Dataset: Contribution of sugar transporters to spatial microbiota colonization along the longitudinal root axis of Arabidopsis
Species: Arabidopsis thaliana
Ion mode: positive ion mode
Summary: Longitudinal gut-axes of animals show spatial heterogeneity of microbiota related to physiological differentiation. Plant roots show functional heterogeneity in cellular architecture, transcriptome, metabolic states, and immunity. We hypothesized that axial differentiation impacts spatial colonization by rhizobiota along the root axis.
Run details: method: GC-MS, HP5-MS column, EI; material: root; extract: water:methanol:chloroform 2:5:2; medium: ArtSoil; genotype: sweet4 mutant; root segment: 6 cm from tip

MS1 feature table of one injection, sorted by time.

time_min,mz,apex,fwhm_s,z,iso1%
13.25,161.0,4.0e3,3,-,-
13.25,344.2,3.9e3,2,-,-
13.25,135.0,3.9e3,3,-,-
13.25,139.0,3.6e3,2,-,-
13.25,345.2,3.5e3,1,-,-
13.25,211.1,3.4e3,2,-,-
13.25,177.0,3.0e3,2,-,-
13.25,329.1,2.7e3,2,-,-
13.25,301.1,2.7e3,2,1,32
13.25,231.1,2.7e3,2,-,-
13.25,98.0,2.6e3,3,-,-
13.25,201.0,2.5e3,3,-,-
13.26,277.1,1.9e4,2,1,32
13.26,243.1,1.8e4,2,1,28
13.26,126.0,1.3e4,3,-,-
13.26,160.1,1.0e4,3,-,-
13.26,115.0,8.0e3,3,-,-
13.26,333.1,7.1e3,2,-,-
13.26,87.0,5.5e3,3,-,-
13.26,158.0,5.2e3,2,-,-
13.26,291.1,5.2e3,2,-,-
13.26,119.0,4.4e3,3,-,-
13.26,65.0,3.6e3,2,-,-
13.26,334.1,3.2e3,2,1,28
13.26,395.2,2.6e3,2,1,36
13.26,81.0,2.4e3,2,-,-
13.26,271.1,2.4e3,2,-,-
13.26,116.0,2.2e4,2,-,-
13.26,118.1,1.5e4,2,-,-
13.26,143.0,8.2e3,2,-,-
13.26,142.0,8.0e3,3,-,-
13.26,422.2,5.8e3,2,1,40
13.26,99.0,5.3e3,3,-,-
13.26,144.0,5.1e3,2,-,-
13.26,159.0,4.4e3,2,-,-
13.26,61.0,3.5e3,4,-,-
13.26,163.0,3.1e3,2,-,-
13.26,141.0,2.5e3,3,-,-
13.26,89.0,2.0e4,2,-,-
13.26,76.0,2.0e4,3,-,-
13.26,78.0,1.5e4,25,-,-
13.26,153.0,1.0e4,2,-,-
13.26,114.0,7.3e3,2,-,-
13.26,88.0,7.1e3,2,-,-
13.26,145.1,6.3e3,2,-,-
13.27,100.0,1.8e4,3,-,-
13.27,185.1,1.2e4,2,-,-
13.27,91.0,1.0e4,2,-,-
13.27,93.0,1.0e4,2,-,-
13.27,63.0,9.3e3,2,-,-
13.27,90.0,6.5e3,2,-,-
13.27,62.0,5.4e3,2,-,-
13.27,64.0,5.2e3,2,-,-
13.27,140.0,4.8e3,2,-,-
13.27,86.0,4.0e3,3,-,-
13.27,170.0,3.9e3,2,-,-
13.27,200.1,3.6e3,3,-,-
13.28,214.1,4.1e3,2,-,-
13.28,262.1,2.6e3,2,-,-
13.30,257.1,2.9e3,2,-,-
13.31,221.1,6.6e3,2,-,-
13.35,392.2,3.8e3,2,1,42
13.35,302.1,2.7e3,2,-,-
13.36,271.2,2.6e3,2,1,29
13.38,295.1,4.9e3,2,1,27
13.39,351.2,4.8e3,2,1,30
13.39,366.2,2.5e3,2,1,36
13.39,305.1,3.8e3,2,-,-
13.41,189.0,4.7e3,2,-,-
13.41,205.1,2.2e4,2,1,22
13.41,217.1,1.6e4,2,1,23
13.41,394.2,6.4e3,2,1,42
13.41,333.1,4.0e3,2,-,-
13.41,334.1,2.5e3,2,-,-
13.42,319.1,4.1e3,2,1,32
13.42,88.0,2.7e3,2,-,-
13.42,161.1,5.2e3,2,1,18
13.42,104.0,3.5e3,3,-,-
13.43,116.0,1.4e4,2,-,-
13.48,231.1,1.1e4,2,-,-
13.48,187.0,3.8e3,3,-,-
13.48,259.1,2.0e4,2,1,22
13.48,349.2,1.6e4,2,1,31
13.48,97.0,3.9e3,3,-,-
13.49,173.0,5.9e3,3,-,-
13.50,186.1,8.9e3,2,-,-
13.51,243.1,2.3e4,2,-,-
13.51,172.0,5.3e3,2,-,-
13.51,277.1,5.7e3,2,-,-
13.51,379.2,2.6e3,2,1,42
13.52,307.2,1.9e4,2,1,34
13.52,334.1,1.7e4,2,-,-
13.52,221.1,1.0e4,2,-,-
13.52,335.1,8.5e3,2,1,26
13.52,306.1,5.6e3,2,-,-
13.52,222.0,2.9e3,2,-,-
13.52,421.2,2.9e3,2,-,-
13.52,512.2,2.7e3,2,-,-
13.52,117.0,2.1e4,3,-,-
13.52,394.2,2.1e4,2,1,42
